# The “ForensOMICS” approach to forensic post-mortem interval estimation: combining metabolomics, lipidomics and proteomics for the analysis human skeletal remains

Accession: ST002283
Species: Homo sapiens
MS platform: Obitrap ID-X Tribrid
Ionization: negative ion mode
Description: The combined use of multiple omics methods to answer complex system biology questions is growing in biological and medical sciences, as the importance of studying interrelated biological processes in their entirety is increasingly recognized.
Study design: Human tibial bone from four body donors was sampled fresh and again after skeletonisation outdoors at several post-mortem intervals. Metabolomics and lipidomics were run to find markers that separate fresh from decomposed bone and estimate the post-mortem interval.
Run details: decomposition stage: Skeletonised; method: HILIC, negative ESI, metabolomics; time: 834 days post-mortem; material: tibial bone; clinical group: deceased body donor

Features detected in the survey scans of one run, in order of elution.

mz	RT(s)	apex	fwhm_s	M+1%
732.437	171	4.9e4	15	-
583.212	171	4.9e4	13	-
572.341	171	4.8e4	10	-
597.507	171	4.8e4	5	-
644.380	171	4.7e4	14	-
396.846	171	4.5e4	9	-
367.320	171	4.4e4	6	-
354.166	171	4.3e4	7	-
500.298	171	4.3e4	5	-
565.444	171	4.3e4	5	-
477.342	171	4.0e4	8	-
400.305	171	4.0e4	4	-
783.510	171	4.0e4	8	-
605.472	171	3.7e4	5	-
508.372	171	3.6e4	12	-
862.597	172	1.4e5	4	62
622.503	172	1.1e5	6	-
860.582	172	1.0e5	3	58
526.384	172	6.0e4	6	-
578.512	172	5.4e4	5	-
586.358	172	5.3e4	9	-
480.342	172	5.2e4	4	-
467.347	172	5.0e4	5	-
464.833	172	4.5e4	10	-
625.448	172	3.8e4	6	-
390.890	173	1.7e5	13	-
526.865	173	1.1e5	11	-
683.449	173	6.6e4	9	56
481.424	173	5.2e4	6	-
599.327	173	3.7e4	5	-
727.606	173	1.4e5	4	53
458.877	173	1.4e5	13	-
574.383	173	8.2e4	5	-
620.408	173	5.5e4	4	-
460.329	173	5.5e4	6	-
409.289	173	4.7e4	6	-
475.325	173	4.7e4	6	-
413.265	173	4.4e4	7	-
493.153	174	1.7e5	5	40
557.381	174	1.7e5	4	32
